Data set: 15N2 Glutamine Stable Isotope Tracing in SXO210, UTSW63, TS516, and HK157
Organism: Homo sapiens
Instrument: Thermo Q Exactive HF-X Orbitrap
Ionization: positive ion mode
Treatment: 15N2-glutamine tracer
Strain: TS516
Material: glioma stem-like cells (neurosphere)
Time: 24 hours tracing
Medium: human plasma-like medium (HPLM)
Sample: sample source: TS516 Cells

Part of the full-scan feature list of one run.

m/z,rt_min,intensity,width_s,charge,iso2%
239.148,9.49,2.3e4,28,-,-
616.253,9.51,4.5e4,7,-,-
232.922,9.51,3.3e4,8,-,-
193.133,9.51,2.4e4,46,-,-
178.992,9.53,2.5e5,7,-,-
91.054,9.53,1.6e5,11,-,-
194.966,9.53,1.2e5,8,-,-
200.974,9.53,8.4e4,8,-,-
216.948,9.53,7.9e4,7,-,-
248.034,9.53,7.3e4,20,-,-
224.844,9.53,4.6e4,20,-,-
465.142,9.53,4.2e4,74,-,-
282.965,9.53,2.8e4,9,-,-
210.940,9.53,2.6e4,6,-,-
217.081,9.53,2.5e4,12,-,-
161.977,9.53,2.3e4,36,-,-
156.980,9.53,2.3e4,13,-,-
116.027,9.53,2.3e4,16,-,-
189.073,9.55,1.2e5,65,-,-
269.098,9.55,4.5e4,45,-,-
634.003,9.55,3.5e4,8,-,-
198.088,9.55,3.0e4,15,-,-
144.023,9.55,2.8e4,14,-,-
307.050,9.55,2.6e4,19,-,-
160.096,9.55,2.5e4,28,-,-
268.103,9.55,2.2e4,22,-,-
426.989,9.57,2.1e5,12,-,-
427.986,9.57,1.2e5,11,-,-
331.053,9.57,8.3e4,11,-,-
409.024,9.57,5.7e4,9,-,-
286.071,9.57,4.0e4,16,-,-
424.998,9.57,3.3e4,11,-,-
132.084,9.57,2.2e4,18,-,-
115.086,9.57,2.1e4,16,-,-
387.042,9.59,1.7e5,12,-,-
611.023,9.59,1.5e5,11,1,-
589.041,9.59,1.5e5,11,1,20
153.053,9.59,1.5e5,11,-,-
407.001,9.59,1.4e5,11,1,-
626.997,9.59,9.3e4,11,-,-
584.086,9.59,7.9e4,11,1,-
422.034,9.59,7.0e4,11,-,-
424.001,9.59,6.4e4,11,-,-
648.979,9.59,5.9e4,11,1,37
605.016,9.59,5.7e4,12,1,-
235.092,9.59,4.2e4,5,-,-
228.195,9.59,3.5e4,19,-,-
757.086,9.59,3.3e4,13,-,-
628.994,9.59,3.2e4,8,-,-
423.031,9.59,3.0e4,12,-,-
303.046,9.59,2.9e4,11,-,-
152.056,9.61,2.3e5,11,-,-
386.045,9.61,2.2e5,12,-,-
136.061,9.61,1.9e5,25,-,-
402.019,9.61,8.6e4,11,-,-
408.027,9.61,6.7e4,9,-,-
633.005,9.61,5.8e4,9,-,-
443.960,9.61,3.8e4,12,-,-
442.963,9.63,7.6e4,12,-,-
103.086,9.63,6.5e4,87,-,-
403.016,9.63,5.2e4,12,-,-
428.983,9.63,4.9e4,11,-,-
213.122,9.63,2.6e4,11,-,-
252.048,9.63,2.2e4,6,-,-
627.995,9.65,5.1e4,11,-,-
283.018,9.65,5.0e4,13,-,-
613.018,9.65,3.0e4,12,-,-
320.974,9.65,2.5e4,9,-,-
188.115,9.67,3.8e4,11,-,-
158.081,9.69,2.3e4,6,-,-
375.222,9.71,1.6e5,12,1,-
375.007,9.71,5.3e4,28,-,-
139.050,9.71,2.6e4,15,-,-
107.966,9.71,2.3e4,41,-,-
127.086,9.71,2.2e4,21,-,-
122.088,9.71,2.2e4,7,-,-
112.895,9.76,7.6e4,46,-,-
277.102,9.76,3.3e4,8,-,-
278.099,9.76,2.8e4,8,-,-
78.955,9.78,2.7e5,34,-,-
151.096,9.78,2.4e4,9,-,-
91.054,9.80,1.8e5,19,-,-
304.898,9.80,8.7e4,46,-,-
244.932,9.80,5.2e4,21,-,-
122.078,9.80,5.1e4,20,-,-
296.102,9.80,2.7e4,21,-,-
400.886,9.82,2.5e4,59,-,-
114.892,9.82,2.1e4,60,-,-
98.919,9.84,3.7e4,33,-,-
544.232,9.84,3.6e4,16,-,-
440.830,9.84,2.2e4,12,-,-
278.902,9.86,4.7e4,46,-,-
200.893,9.86,3.7e4,44,-,-
319.876,9.86,3.0e4,16,-,-
336.846,9.86,2.9e4,19,-,-
120.966,9.86,2.2e4,34,-,-
90.074,9.88,4.3e4,11,-,-
398.849,9.88,3.8e4,49,-,-
360.864,9.88,2.3e4,28,-,-
218.935,9.88,2.3e4,9,-,-
122.106,9.90,6.1e4,24,-,-
261.036,9.90,3.5e4,22,-,-
303.902,9.90,2.9e4,32,-,-
337.886,9.90,2.4e4,48,-,-
362.061,9.92,4.0e4,6,-,-
338.883,9.94,7.3e4,47,-,-
340.079,9.94,5.1e4,9,-,-
530.981,9.94,3.7e4,13,-,-
695.076,9.94,3.2e4,12,-,-
175.118,9.94,2.5e4,54,-,-
341.077,9.94,2.3e4,6,-,-
573.933,9.94,2.3e4,18,-,-
651.112,9.96,5.4e4,9,-,-
652.111,9.96,4.2e4,9,-,-
390.981,9.96,3.3e4,7,-,-
156.980,9.96,3.1e4,14,-,-
674.091,9.96,2.8e4,8,-,-
96.927,9.96,2.6e4,31,-,-
484.115,9.96,2.4e4,7,-,-
388.226,9.96,2.3e4,29,-,-
105.074,9.96,2.2e4,18,-,-
178.035,9.96,2.1e4,35,-,-
315.078,9.98,2.3e5,13,1,-
529.970,9.98,2.0e5,15,-,-
635.138,9.98,1.7e5,9,1,21
551.965,9.98,7.6e4,12,-,-
744.080,9.98,7.5e4,12,1,-
551.952,9.98,6.8e4,18,1,24
72.081,9.98,6.0e4,27,-,-
657.120,9.98,5.9e4,13,1,-
567.940,9.98,5.5e4,9,-,-
531.968,9.98,4.9e4,11,-,-
570.997,9.98,3.5e4,18,-,-
679.102,9.98,3.5e4,12,1,-
307.082,9.98,3.2e4,11,2,-
586.973,9.98,2.8e4,13,-,-
589.921,9.98,2.8e4,13,-,-
717.058,9.98,2.6e4,7,-,-
230.247,9.98,2.1e4,22,-,-
342.854,9.98,2.1e4,26,-,-
508.998,10.00,2.0e5,14,-,-
529.983,10.00,1.5e5,14,-,-
545.957,10.00,7.8e4,13,1,-
530.967,10.00,7.1e4,13,-,-
122.056,10.00,5.8e4,12,-,-
673.094,10.00,3.2e4,11,-,-
160.096,10.00,2.2e4,22,-,-
427.986,10.02,3.9e4,8,-,-
422.034,10.02,3.1e4,13,-,-
151.096,10.02,2.6e4,21,-,-
378.900,10.02,2.3e4,19,-,-
313.174,10.02,2.2e4,19,-,-
227.063,10.02,2.2e4,12,-,-
426.989,10.04,5.2e4,9,-,-
97.028,10.04,4.3e4,12,-,-
448.971,10.04,3.2e4,11,-,-
567.926,10.04,3.2e4,16,-,-
589.007,10.04,2.8e4,13,-,-
234.917,10.04,2.2e4,20,-,-
406.004,10.06,4.4e4,9,-,-
292.935,10.06,2.6e4,26,-,-
85.028,10.06,2.5e4,18,-,-
396.841,10.06,2.1e4,26,-,-
299.060,10.06,2.1e4,36,-,-
140.985,10.08,1.2e5,35,-,-
405.008,10.08,7.5e4,13,-,-
238.037,10.08,4.1e4,9,-,-
321.912,10.08,2.6e4,44,-,-
80.948,10.10,9.9e4,68,-,-
340.949,10.10,2.4e4,22,-,-
110.060,10.10,2.1e4,29,-,-
167.996,10.12,2.9e4,21,-,-
235.079,10.12,2.6e4,31,-,-
352.053,10.12,2.3e4,19,-,-
218.936,10.12,2.1e4,16,-,-
162.899,10.14,5.1e4,19,-,-
121.101,10.14,2.5e4,49,-,-
396.914,10.14,2.3e4,19,-,-
380.867,10.14,2.2e4,16,-,-
518.898,10.14,2.2e4,48,-,-
172.975,10.16,4.9e4,25,-,-
122.056,10.18,6.0e4,21,-,-
405.021,10.18,3.2e4,9,-,-
168.945,10.18,3.0e4,42,-,-
252.048,10.18,3.0e4,53,-,-
96.921,10.20,1.1e5,62,-,-
468.852,10.20,6.1e4,40,-,-
445.026,10.20,4.6e4,9,-,-
146.925,10.20,4.2e4,24,-,-
294.876,10.20,4.2e4,22,-,-
266.865,10.20,4.0e4,20,-,-
404.024,10.20,3.7e4,9,-,-
153.090,10.20,2.4e4,11,-,-
90.074,10.22,4.8e4,21,-,-
335.944,10.22,4.0e4,42,-,-
322.909,10.23,7.3e4,24,-,-
184.919,10.23,5.0e4,26,-,-
382.875,10.23,4.2e4,39,-,-
200.967,10.23,3.1e4,25,-,-
80.954,10.23,2.5e4,21,-,-
